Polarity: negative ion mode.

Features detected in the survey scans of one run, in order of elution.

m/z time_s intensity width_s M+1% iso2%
210.951 3 7.1e0 5 - -
343.802 6 2.0e0 5 - -
134.866 7 5.1e0 5 - -
178.978 7 1.2e1 6 - -
336.863 7 4.1e0 4 - -
102.951 8 2.5e1 5 - -
138.014 8 3.0e0 3 - -
114.952 8 3.0e0 5 - -
262.855 9 6.1e0 4 - -
303.835 9 3.0e0 5 - -
134.989 10 1.6e1 7 - -
146.962 10 6.1e0 5 - -
316.859 10 3.0e0 3 - -
103.924 10 9.1e0 4 - -
229.011 10 4.1e0 4 - -
190.930 11 2.2e1 11 - -
116.929 11 1.8e1 6 - -
178.977 11 1.5e1 3 - -
117.927 11 5.2e0 3 - -
217.856 12 1.2e1 6 - -
146.881 12 2.0e0 3 - -
118.995 14 1.3e1 5 - -
103.916 14 1.2e1 8 - -
229.021 14 8.5e0 4 - -
156.901 14 5.1e0 3 - -
105.932 14 3.0e0 4 - -
186.880 15 6.1e0 3 - -
234.913 15 3.0e0 4 - -
183.015 16 1.7e1 3 - -
173.870 16 1.7e1 5 - -
152.894 16 4.3e0 4 - -
134.989 17 1.7e1 5 - -
103.927 17 4.1e0 3 - -
206.970 18 2.2e1 8 - -
102.947 18 2.0e1 4 - -
116.927 18 1.2e1 13 - -
158.893 18 6.1e0 7 - -
145.931 19 8.1e0 8 - -
180.984 19 4.1e0 5 - -
150.911 21 4.6e0 6 - -
429.798 21 3.0e0 4 - -
103.921 21 8.1e0 4 - -
160.891 21 7.5e0 3 - -
248.817 21 2.0e0 4 - -
210.953 22 8.1e0 7 - -
146.942 23 1.9e1 4 - -
173.870 23 1.7e1 4 - -
183.019 24 1.3e1 5 - -
129.877 25 4.1e0 5 - -
159.884 25 5.1e0 4 - -
144.939 26 3.0e0 5 - -
206.973 27 3.0e1 5 - -
118.995 27 1.0e1 12 - -
150.915 27 4.1e0 5 - -
611.136 27 2.0e0 3 - -
270.870 27 4.1e0 5 - -
238.952 28 2.0e0 4 - -
173.865 29 1.4e1 4 - -
160.892 29 7.8e0 4 - -
132.870 29 6.1e0 9 - -
178.980 30 8.8e0 7 - -
134.868 30 7.1e0 10 - -
156.898 31 6.1e0 3 - -
136.915 31 4.1e0 3 - -
112.979 31 4.1e0 7 - -
174.882 32 7.1e0 6 - -
182.883 32 2.0e0 3 - -
103.922 33 9.1e0 5 - -
118.992 33 9.1e0 5 - -
307.854 33 5.1e0 3 - -
178.974 34 1.2e1 3 - -
160.897 35 4.1e0 4 - -
105.936 35 4.1e0 6 - -
129.933 35 2.0e0 3 - -
183.011 36 1.5e1 4 - -
173.870 36 7.8e0 3 - -
218.869 37 6.1e0 3 - -
146.889 38 2.0e0 4 - -
183.016 38 1.6e1 4 - -
429.793 38 3.0e0 3 - -
170.884 39 2.0e0 5 - -
160.892 39 6.1e0 3 - -
206.972 40 2.2e1 7 - -
536.860 43 3.1e1 3 - -
993.789 43 2.3e1 3 - -
198.959 43 2.2e1 2 - -
1092.795 43 2.2e1 2 - -
656.829 43 1.7e1 4 - -
1008.767 43 1.5e1 3 - -
118.970 44 2.1e1 4 - -
175.044 52 3.1e1 3 - -
187.976 52 1.5e1 3 - -
124.986 53 2.8e1 4 - -
300.051 53 1.6e1 2 - -
122.896 53 4.1e0 3 - -
103.921 55 1.6e1 3 - -
129.020 56 2.3e1 5 - -
549.043 57 3.2e1 7 - -
438.032 58 2.9e1 4 - -
137.006 58 2.5e1 6 - -
